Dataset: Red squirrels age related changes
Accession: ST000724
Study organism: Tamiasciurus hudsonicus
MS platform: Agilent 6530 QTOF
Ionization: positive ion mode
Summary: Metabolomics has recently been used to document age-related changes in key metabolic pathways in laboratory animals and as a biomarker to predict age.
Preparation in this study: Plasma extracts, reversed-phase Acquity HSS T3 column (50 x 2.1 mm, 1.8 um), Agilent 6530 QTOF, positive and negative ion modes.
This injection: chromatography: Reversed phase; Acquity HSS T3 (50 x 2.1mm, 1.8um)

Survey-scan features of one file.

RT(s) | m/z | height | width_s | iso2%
1307 | 249.183 | 3.2e3 | 5 | -
1307 | 397.306 | 3.0e3 | 5 | -
1307 | 287.221 | 8.9e3 | 4 | -
1307 | 533.366 | 5.0e3 | 4 | -
1308 | 111.116 | 1.5e4 | 3 | -
1308 | 320.232 | 6.8e3 | 6 | -
1308 | 449.287 | 9.7e3 | 4 | -
1308 | 297.241 | 6.3e3 | 6 | -
1308 | 410.326 | 6.3e3 | 3 | -
1308 | 369.236 | 5.2e3 | 4 | -
1308 | 375.287 | 3.5e3 | 3 | -
1309 | 369.383 | 1.1e4 | 5 | -
1309 | 735.514 | 5.9e3 | 3 | 41
1309 | 278.640 | 5.7e3 | 6 | -
1309 | 807.573 | 5.4e3 | 3 | -
1309 | 438.311 | 3.2e3 | 2 | -
1309 | 237.184 | 3.6e3 | 3 | -
1309 | 577.393 | 3.4e3 | 3 | -
1309 | 437.324 | 3.1e3 | 5 | -
1310 | 368.230 | 2.3e4 | 10 | -
1310 | 477.318 | 1.6e4 | 5 | 12
1310 | 455.325 | 9.6e3 | 4 | -
1310 | 383.205 | 3.7e3 | 13 | -
1310 | 430.389 | 3.0e3 | 3 | -
1310 | 290.640 | 1.1e4 | 4 | -
1310 | 402.239 | 5.5e3 | 4 | -
1310 | 685.442 | 5.3e3 | 3 | -
1310 | 320.236 | 3.3e3 | 4 | -
1310 | 709.443 | 3.2e3 | 3 | -
1310 | 394.329 | 3.0e3 | 3 | -
1311 | 280.159 | 1.3e4 | 4 | -
1311 | 493.315 | 1.1e4 | 3 | -
1311 | 365.211 | 9.8e3 | 5 | -
1311 | 239.134 | 6.0e3 | 4 | -
1311 | 476.283 | 5.8e3 | 5 | -
1311 | 327.152 | 4.5e3 | 3 | -
1311 | 298.134 | 4.0e3 | 4 | -
1311 | 339.161 | 1.2e4 | 4 | -
1311 | 257.227 | 1.0e4 | 4 | -
1311 | 361.236 | 3.7e3 | 7 | -
1311 | 385.378 | 3.2e3 | 4 | -
1311 | 296.133 | 3.2e3 | 4 | -
1312 | 459.241 | 6.5e3 | 3 | -
1312 | 347.222 | 6.4e3 | 5 | -
1312 | 512.336 | 4.5e3 | 4 | -
1312 | 385.219 | 4.4e3 | 3 | -
1312 | 307.229 | 4.0e3 | 11 | -
1312 | 500.280 | 9.0e3 | 3 | -
1312 | 503.335 | 4.5e3 | 16 | -
1313 | 482.326 | 1.5e4 | 3 | -
1313 | 504.313 | 8.2e3 | 4 | -
1313 | 322.248 | 6.5e3 | 8 | -
1313 | 281.247 | 9.4e3 | 6 | -
1313 | 537.340 | 9.0e3 | 3 | -
1313 | 299.258 | 6.0e3 | 3 | -
1314 | 426.755 | 5.0e3 | 3 | -
1314 | 425.218 | 8.4e3 | 3 | -
1314 | 275.627 | 4.6e3 | 4 | -
1314 | 513.798 | 3.0e3 | 3 | -
1315 | 581.367 | 6.3e3 | 4 | -
1315 | 274.627 | 3.6e3 | 4 | -
1315 | 574.268 | 3.5e3 | 5 | -
1315 | 399.262 | 3.3e3 | 5 | -
1316 | 337.233 | 7.2e3 | 5 | -
1316 | 267.209 | 1.3e4 | 5 | -
1316 | 452.280 | 5.4e3 | 3 | -
1316 | 625.391 | 4.6e3 | 4 | -
1316 | 255.232 | 4.2e3 | 4 | -
1316 | 501.329 | 3.9e3 | 3 | -
1316 | 141.091 | 3.3e3 | 3 | -
1316 | 417.753 | 3.1e3 | 4 | -
1316 | 469.359 | 3.0e3 | 5 | -
1317 | 359.192 | 1.7e4 | 4 | -
1317 | 377.165 | 7.9e3 | 3 | -
1317 | 295.226 | 7.7e3 | 5 | -
1317 | 325.216 | 6.6e3 | 4 | -
1317 | 373.236 | 5.6e3 | 11 | -
1317 | 353.266 | 4.6e3 | 7 | -
1317 | 379.171 | 4.3e3 | 3 | -
1317 | 437.325 | 3.7e3 | 4 | -
1317 | 605.455 | 3.7e3 | 2 | -
1317 | 679.425 | 3.3e3 | 3 | -
1317 | 551.338 | 3.3e3 | 3 | -
1318 | 453.299 | 2.0e4 | 4 | -
1318 | 331.228 | 8.0e3 | 3 | 23
1318 | 455.333 | 5.5e3 | 3 | -
1318 | 393.230 | 4.6e3 | 5 | -
1318 | 669.417 | 4.0e3 | 3 | -
1318 | 297.241 | 1.2e4 | 7 | -
1318 | 454.382 | 5.5e3 | 3 | -
1318 | 392.313 | 4.6e3 | 5 | -
1318 | 443.299 | 3.3e3 | 5 | 57
1319 | 279.229 | 6.7e3 | 4 | -
1319 | 395.274 | 5.1e3 | 3 | -
1319 | 307.243 | 3.9e3 | 3 | -
1319 | 349.242 | 3.4e3 | 5 | -
1319 | 553.351 | 3.2e3 | 3 | -
1319 | 505.346 | 9.1e3 | 9 | -
1319 | 283.229 | 6.4e3 | 4 | -
1320 | 487.323 | 4.9e3 | 5 | -
